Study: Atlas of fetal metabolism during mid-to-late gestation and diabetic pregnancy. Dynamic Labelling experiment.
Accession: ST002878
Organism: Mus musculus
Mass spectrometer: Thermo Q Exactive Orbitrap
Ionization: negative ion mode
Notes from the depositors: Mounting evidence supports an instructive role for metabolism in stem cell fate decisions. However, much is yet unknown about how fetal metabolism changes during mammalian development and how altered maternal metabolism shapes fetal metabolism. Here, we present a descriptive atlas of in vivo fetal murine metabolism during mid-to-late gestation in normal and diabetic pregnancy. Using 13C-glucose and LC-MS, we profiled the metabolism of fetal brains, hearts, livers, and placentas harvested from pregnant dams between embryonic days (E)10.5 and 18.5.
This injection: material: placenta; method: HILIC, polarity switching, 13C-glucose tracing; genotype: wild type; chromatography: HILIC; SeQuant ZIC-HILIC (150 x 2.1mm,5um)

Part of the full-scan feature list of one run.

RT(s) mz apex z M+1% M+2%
652 114.0174 2.3e5 - - -
652 293.9965 1.8e5 - - -
652 213.0007 1.5e5 - - -
652 147.0286 1.4e5 - - -
652 234.9826 1.4e5 1 27 -
652 371.9732 8.6e4 - - -
652 130.9972 7.3e4 - - -
652 154.9972 4.7e4 - - -
652 332.9594 4.6e4 - - -
652 217.0152 4.5e4 - - -
652 214.0042 4.3e4 - - -
652 115.0208 4.1e4 - - -
652 293.0444 3.5e4 - - -
652 424.0885 3.4e4 - - -
652 148.0319 3.2e4 - - -
652 450.9466 2.8e4 - - -
652 250.9568 2.8e4 - - -
652 89.0140 2.6e4 - - -
652 296.0034 2.4e4 - - -
652 310.9649 2.1e4 - - -
652 149.0352 1.7e4 - - -
652 103.0387 1.7e4 - - -
655 134.8933 2.8e4 - - -
655 189.0396 2.1e4 - - -
655 80.0104 1.1e4 - - -
655 100.0390 1.1e4 - - -
658 78.9576 1.6e5 - - -
658 175.0235 1.4e5 - - -
658 131.0812 1.2e5 - - -
658 648.0320 1.1e5 - - -
658 301.5306 1.1e5 - - -
658 366.0251 8.3e4 - - -
658 629.0601 6.0e4 - - -
658 503.9580 5.9e4 - - -
658 632.0703 5.7e4 - - -
658 773.1959 4.9e4 - - -
658 837.1376 3.1e4 - - -
658 525.9397 2.5e4 - - -
658 166.0598 1.6e4 - - -
661 234.9129 2.1e5 - - -
661 205.0343 1.2e5 - - -
661 252.9235 1.2e5 - - -
661 295.9657 2.2e4 - - -
661 173.0808 1.4e4 - - -
661 175.9452 1.2e4 - - -
661 390.9805 1.1e4 - - -
665 360.9698 1.3e5 1 20 -
665 345.0079 8.3e4 - - -
665 341.9978 8.3e4 - - -
665 312.8904 6.3e4 - - -
665 264.9513 3.1e4 - - -
665 238.9096 2.9e4 - - -
665 366.9896 2.4e4 - - -
665 360.8678 2.4e4 - - -
665 363.9797 2.0e4 - - -
665 187.1188 1.7e4 - - -
665 214.9383 1.4e4 - - -
665 187.0237 1.4e4 - - -
665 118.9973 1.3e4 - - -
665 264.9078 1.3e4 - - -
668 396.8641 3.4e4 - - -
668 260.8917 3.1e4 - - -
668 236.9208 2.2e4 - - -
668 256.8950 1.9e4 - - -
668 220.8988 1.9e4 - - -
668 198.9355 1.8e4 - - -
668 380.9046 1.3e4 - - -
668 71.0125 1.2e4 - - -
671 224.9149 5.1e4 - - -
671 307.9943 3.0e4 - - -
671 445.5557 1.6e4 - - -
671 408.8897 1.5e4 - - -
671 321.8945 1.0e4 - - -
674 159.1126 2.2e5 - - -
674 326.0597 8.0e4 - - -
674 158.9428 2.9e4 - - -
674 333.0783 2.8e4 - - -
674 470.0074 1.6e4 - - -
674 132.0554 1.5e4 - - -
674 200.8991 9.7e3 - - -
678 258.9204 1.9e5 - - -
678 298.9128 8.2e4 - - -
678 154.9973 5.3e4 - - -
678 116.9816 2.7e4 - - -
678 329.8952 1.2e4 - - -
678 122.0315 1.1e4 - - -
678 113.0343 1.1e4 - - -
681 304.0602 1.6e5 - - -
681 740.1858 1.1e5 - - -
681 240.8887 1.6e4 - - -
681 357.8830 1.5e4 - - -
681 270.8876 1.5e4 - - -
681 196.8940 1.4e4 - - -
681 382.8503 1.3e4 - - -
681 125.0595 1.1e4 - - -
684 153.0657 7.2e4 - - -
684 615.0905 2.9e4 - - -
684 380.8610 2.6e4 - - -
684 258.9027 2.2e4 - - -
684 360.8868 1.9e4 - - -
684 294.9031 1.9e4 - - -
684 166.0602 1.9e4 - - -
684 398.8721 1.8e4 - - -
684 184.0603 1.6e4 - - -
684 277.9239 1.6e4 - - -
684 327.9842 1.4e4 - - -
684 315.8847 1.3e4 - - -
684 218.9098 1.2e4 - - -
684 141.0544 1.0e4 - - -
684 288.9490 1.0e4 - - -
684 220.8863 9.8e3 - - -
688 228.9309 1.1e5 - - -
688 143.9143 4.6e4 - - -
688 236.8693 3.2e4 - - -
688 242.8721 3.1e4 - - -
688 377.9820 2.5e4 - - -
688 275.9346 2.1e4 - - -
688 467.1396 2.1e4 - - -
688 321.0106 1.9e4 - - -
688 201.0758 1.9e4 - - -
688 253.0858 1.4e4 - - -
688 237.9314 1.3e4 - - -
688 347.9867 1.2e4 - - -
688 491.9897 1.2e4 - - -
688 297.1522 1.2e4 - - -
688 395.8676 1.0e4 - - -
688 430.8719 9.4e3 - - -
691 386.0324 1.7e5 - - -
691 240.8699 7.2e4 - - -
691 237.8702 5.4e4 - - -
691 238.8691 5.1e4 - - -
691 343.0624 5.0e4 - - -
691 234.8713 4.6e4 - - -
691 335.9012 4.0e4 - - -
691 239.8705 3.2e4 - - -
691 411.0886 2.7e4 - - -
691 318.8474 2.3e4 - - -
691 273.8905 2.0e4 - - -
691 260.9173 1.9e4 - - -
691 305.2149 1.6e4 - - -
691 334.8952 1.4e4 - - -
691 243.0866 1.1e4 - - -
691 194.9138 1.1e4 - - -
691 417.9745 1.1e4 - - -
691 131.0701 9.4e3 - - -
691 210.9129 8.2e3 - - -
695 336.8976 1.3e5 - - -
695 543.9641 1.1e5 - - -
695 276.9312 7.5e4 - - -
695 565.9458 5.8e4 - - -
695 244.9049 4.3e4 - - -
695 297.9165 2.4e4 - - -
695 279.9060 2.3e4 - - -
695 420.8538 2.3e4 - - -
695 126.0547 2.0e4 - - -
695 310.8770 1.8e4 - - -
695 338.8948 1.4e4 - - -
695 109.0281 1.2e4 - - -
695 172.9278 1.2e4 - - -
695 215.0915 1.2e4 - - -
695 103.0023 1.1e4 - - -
695 120.9951 1.1e4 - - -
698 85.0281 1.3e5 - - -
698 265.1473 5.6e4 - - -
698 204.0326 4.2e4 - - -
698 248.0226 3.1e4 - - -
698 484.8783 3.1e4 - - -
698 177.9018 2.3e4 - - -
698 376.8603 1.7e4 - - -
698 312.9029 1.6e4 - - -
698 255.8798 1.5e4 - - -
698 474.8409 1.4e4 - - -
698 414.8745 1.3e4 - - -
698 103.9976 1.3e4 - - -
698 180.9883 1.0e4 - - -
701 579.0254 2.3e5 - - -
701 146.0446 1.0e5 - - -
701 174.0396 4.2e4 - - -
701 194.8955 9.6e3 - - -
705 164.0341 1.3e4 - - -
705 194.9133 1.1e4 - - -
705 172.9641 1.1e4 - - -
708 345.1268 9.5e4 - - -
708 244.1656 4.5e4 - - -
708 246.9909 3.9e4 - - -
708 367.1088 3.6e4 - - -
711 485.1974 1.7e5 1 20 -
711 172.9914 1.6e4 - - -
711 466.9997 1.6e4 - - -
711 386.1812 1.6e4 - - -
711 296.0075 1.4e4 - - -
711 480.0969 1.4e4 - - -
711 227.0917 1.3e4 - - -
711 155.0701 1.3e4 - - -
714 265.0565 2.3e5 - - -
714 356.1851 1.1e5 1 14 -
714 95.9788 1.1e5 - - -
714 334.1410 9.0e4 - - -
714 115.9194 8.6e4 - - -
714 353.1772 7.6e4 - - -
714 251.0618 6.6e4 - - -
714 519.0457 6.6e4 - - -
714 287.0383 6.4e4 - - -
714 374.1333 5.9e4 - - -
714 419.1489 5.5e4 - - -
714 300.0546 5.4e4 - - -
714 257.9240 5.1e4 - - -
714 433.1435 5.0e4 - - -
714 457.0189 4.9e4 - - -
714 223.0870 4.0e4 - - -
714 118.0496 4.0e4 - - -
714 459.1412 3.5e4 - - -
714 267.0360 3.4e4 - - -
714 379.0418 3.0e4 - - -
714 154.0609 3.0e4 - - -
714 507.1793 2.9e4 - - -
714 229.0795 2.8e4 - - -
714 141.0657 2.7e4 - - -
714 408.9967 2.7e4 - - -
714 301.0648 2.6e4 - - -
714 246.0564 2.5e4 - - -
714 345.0587 2.4e4 - - -
714 281.1500 2.0e4 - - -
714 199.0602 2.0e4 - - -
714 225.0824 2.0e4 - - -
714 476.1438 1.9e4 - - -
714 504.9846 1.9e4 - - -
714 196.0639 1.9e4 - - -
714 94.9761 1.8e4 - - -
714 488.9815 1.8e4 - - -
714 281.0304 1.7e4 - - -
714 303.0122 1.6e4 - - -
714 199.0965 1.6e4 - - -
714 316.0284 1.6e4 - - -
714 263.0676 1.6e4 - - -
714 308.0984 1.5e4 - - -
714 277.9308 1.4e4 - - -
714 461.1588 1.4e4 - - -
714 392.0306 1.4e4 - - -
714 269.1025 1.4e4 - - -
714 241.0854 1.4e4 - - -
714 122.0234 1.4e4 - - -
714 180.0325 1.3e4 - - -
714 261.0675 1.3e4 - - -
714 262.1444 1.2e4 - - -
714 260.1286 1.0e4 - - -
718 291.0545 1.1e5 - - -
718 203.0558 1.0e5 - - -
718 146.0941 5.9e4 - - -
718 357.0260 5.9e4 - - -
718 181.0580 5.4e4 - - -
718 145.1029 5.2e4 - - -
718 145.0906 5.0e4 - - -
718 143.0813 5.0e4 - - -
718 269.0725 4.7e4 - - -
718 307.0283 4.6e4 - - -
718 427.0072 4.6e4 - - -
718 259.9201 3.9e4 - - -
718 205.0529 3.5e4 - - -
718 440.1048 3.1e4 - - -
718 379.0292 3.0e4 - - -
718 329.1588 3.0e4 - - -
718 397.0396 3.0e4 - - -
718 199.0688 2.7e4 - - -
718 372.9997 2.7e4 - - -
718 205.0762 2.1e4 - - -
718 365.0149 1.9e4 - - -
718 199.9530 1.8e4 - - -
718 435.1226 1.8e4 - - -
718 201.0637 1.7e4 - - -
718 363.0266 1.5e4 - - -
718 230.0748 1.5e4 - - -
718 226.1077 1.4e4 - - -
718 560.9487 1.3e4 - - -
718 525.1125 1.2e4 - - -
718 208.0969 1.2e4 - - -
718 113.0343 1.2e4 - - -
718 171.0763 1.1e4 - - -
718 120.0441 9.3e3 - - -
721 337.1849 3.9e4 - - -
721 145.1016 3.4e4 - - -
721 448.9894 3.1e4 - - -
721 327.0307 2.9e4 - - -
721 482.9730 2.1e4 - - -
721 328.1676 9.5e3 - - -
724 194.0899 3.1e4 - - -
724 210.0848 2.2e4 - - -
724 397.0183 1.8e4 - - -
724 125.8990 1.6e4 - - -
724 178.9019 1.5e4 - - -
724 491.9898 1.1e4 - - -
724 153.0908 9.3e3 - - -
727 377.1412 2.3e4 - - -
727 189.0757 2.1e4 - - -
727 255.0391 1.4e4 - - -
727 417.1788 1.1e4 - - -
731 208.9336 1.6e5 - - -
731 117.9273 1.5e5 - - -
731 286.9113 9.4e4 - - -
731 99.9244 8.3e4 - - -
731 210.9306 7.0e4 - - -
731 134.8933 7.0e4 - - -
731 288.9083 4.0e4 - - -
731 176.8941 3.4e4 - - -
731 136.8903 2.1e4 - - -
731 209.9331 1.9e4 - - -
731 145.0605 1.9e4 - - -
731 351.8590 1.4e4 - - -
731 364.8881 1.1e4 - - -
734 106.0397 6.3e4 - - -
734 287.9108 1.7e4 - - -
734 240.1426 1.6e4 - - -
734 268.9008 1.5e4 - - -
734 311.9010 1.4e4 - - -
734 175.0600 1.4e4 - - -
734 152.0010 1.3e4 - - -
734 194.9139 1.2e4 - - -
734 109.0281 1.1e4 - - -
737 341.1908 1.1e5 - - -
737 234.9207 6.1e4 - - -
737 132.0554 1.5e4 - - -
737 154.9521 1.2e4 - - -
737 83.0237 1.2e4 - - -
737 224.0820 1.1e4 - - -
737 116.0785 1.1e4 - - -
737 118.0397 9.7e3 - - -
740 155.9456 1.7e5 - - -
740 384.1913 1.4e5 - - -
740 301.0499 1.2e5 - - -
740 156.0766 1.1e5 - - -
740 293.0627 1.1e5 - - -
740 362.1471 8.7e4 - - -
740 391.1791 7.0e4 - - -
740 211.0593 6.8e4 - - -
740 231.0621 5.1e4 - - -
740 174.1006 4.8e4 - - -
740 279.0680 4.8e4 - - -
740 384.1289 4.4e4 - - -
740 317.0237 4.3e4 - - -
740 315.0442 4.1e4 - - -
740 485.0248 3.7e4 - - -
740 341.0421 3.7e4 - - -
740 251.0521 3.7e4 - - -
740 413.1609 3.1e4 - - -
740 455.0136 2.8e4 - - -
740 194.0327 2.7e4 - - -
740 310.9136 2.6e4 - - -
740 407.0476 2.4e4 - - -
740 337.0263 2.3e4 - - -
740 355.0551 1.9e4 - - -
740 407.0143 1.9e4 - - -
740 476.9952 1.8e4 - - -
740 385.0324 1.8e4 - - -
740 424.1214 1.6e4 - - -
740 185.1171 1.6e4 - - -
740 295.0419 1.3e4 - - -
740 391.0326 1.3e4 - - -
740 154.9395 1.2e4 - - -
740 158.0810 1.1e4 - - -
740 242.1754 9.5e3 - - -
740 103.0387 9.0e3 - - -
743 174.9535 1.7e5 - - -
743 156.9429 1.1e5 - - -
743 233.9233 8.9e4 - - -
743 365.1907 3.2e4 - - -
743 284.0710 2.9e4 - - -
743 172.9641 1.8e4 - - -
743 187.0601 1.7e4 - - -
743 172.9490 1.5e4 - - -
743 172.9632 1.5e4 - - -
743 238.0914 1.3e4 - - -
746 209.0081 6.8e4 - - -
746 284.0235 1.3e4 - - -
750 166.0604 2.1e4 - - -
750 281.9020 1.8e4 - - -
750 185.0444 1.2e4 - - -
750 300.9025 1.2e4 - - -
753 192.9103 9.7e4 - - -
753 114.9327 7.4e4 - - -
753 196.9023 7.3e4 - - -
753 274.8800 3.6e4 - - -
753 484.8783 3.4e4 - - -
753 270.8879 1.5e4 - - -
753 140.9850 1.4e4 - - -
753 352.8564 1.2e4 - - -
753 297.1522 1.1e4 - - -
753 125.0595 1.0e4 - - -
753 138.9862 1.0e4 - - -
753 255.8798 1.0e4 - - -
756 386.0072 1.6e5 - - -
756 216.0503 1.2e5 - - -
756 284.0406 1.2e5 - - -
756 305.0611 1.0e5 - - -
756 358.0172 8.6e4 - - -
756 273.8826 6.6e4 - - -
756 379.9991 6.4e4 - - -
756 424.0350 5.7e4 - - -
756 350.8595 5.6e4 - - -
756 553.1306 5.0e4 - - -
756 172.0602 4.9e4 - - -
